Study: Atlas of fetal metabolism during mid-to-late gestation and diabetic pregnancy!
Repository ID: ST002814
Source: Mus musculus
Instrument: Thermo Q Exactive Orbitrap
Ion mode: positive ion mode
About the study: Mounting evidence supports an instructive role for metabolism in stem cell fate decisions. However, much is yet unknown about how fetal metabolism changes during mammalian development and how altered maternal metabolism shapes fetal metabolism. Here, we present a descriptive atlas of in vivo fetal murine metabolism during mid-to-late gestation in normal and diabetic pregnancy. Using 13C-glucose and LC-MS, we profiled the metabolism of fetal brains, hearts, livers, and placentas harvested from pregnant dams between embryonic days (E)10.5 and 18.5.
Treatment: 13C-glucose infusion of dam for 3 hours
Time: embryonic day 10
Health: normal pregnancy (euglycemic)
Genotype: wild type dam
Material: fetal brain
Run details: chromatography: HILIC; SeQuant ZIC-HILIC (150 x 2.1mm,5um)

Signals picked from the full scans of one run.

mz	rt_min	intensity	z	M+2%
212.059	26.35	3.7e4	-	-
212.133	26.35	1.7e4	-	-
213.195	26.35	6.7e3	-	-
174.185	26.35	5.7e3	-	-
164.136	26.35	4.1e3	-	-
200.237	26.41	7.3e3	-	-
187.225	26.41	5.4e3	-	-
214.216	26.41	5.3e3	-	-
89.071	26.41	4.4e3	-	-
194.129	26.41	4.1e3	-	-
136.112	26.41	3.2e3	-	-
171.105	26.47	5.3e3	-	-
170.081	26.47	4.0e3	-	-
139.075	26.47	3.6e3	-	-
158.190	26.53	2.9e4	-	-
198.149	26.53	4.1e3	-	-
204.086	26.53	3.5e3	-	-
186.221	26.59	3.7e4	-	-
243.195	26.59	4.0e3	-	-
268.103	26.65	3.4e3	-	-
123.117	26.71	4.2e3	-	-
331.185	26.71	3.6e3	-	-
212.091	26.76	6.4e4	-	-
212.176	26.76	5.1e4	-	-
219.195	26.76	5.4e3	-	-
82.053	26.76	4.1e3	-	-
112.051	26.76	4.1e3	-	-
258.206	26.76	4.0e3	-	-
155.081	26.76	4.0e3	-	-
287.221	26.82	3.4e3	-	-
212.072	26.88	6.9e3	-	-
104.059	26.88	5.4e3	-	-
421.199	26.88	3.7e3	-	-
382.039	26.94	4.2e3	-	-
209.153	26.94	4.1e3	-	-
212.128	27.00	4.4e4	-	-
225.184	27.00	3.7e3	-	-
361.174	27.00	3.3e3	-	-
104.082	27.06	5.6e3	-	-
118.100	27.06	5.3e3	-	-
366.209	27.06	4.5e3	-	-
239.178	27.06	3.8e3	-	-
371.314	27.06	3.6e3	-	-
118.073	27.12	4.8e3	-	-
171.052	27.18	7.2e3	-	-
299.159	27.24	3.9e3	-	-
180.113	27.24	3.9e3	-	-
171.174	27.35	8.1e3	-	-
140.070	27.35	4.3e3	-	-
210.072	27.35	3.2e3	-	-
238.199	27.41	4.6e3	-	-
283.102	27.41	4.2e3	-	-
262.943	27.41	4.0e3	-	-
194.154	27.47	4.4e3	-	-
216.232	27.53	4.9e3	-	-
279.093	27.53	4.8e3	-	-
212.115	27.59	8.6e3	-	-
171.106	27.59	4.2e3	-	-
251.127	27.59	3.8e3	-	-
260.148	27.59	3.7e3	-	-
155.081	27.64	4.2e3	-	-
181.122	27.70	5.5e3	-	-
212.178	27.82	5.2e4	-	-
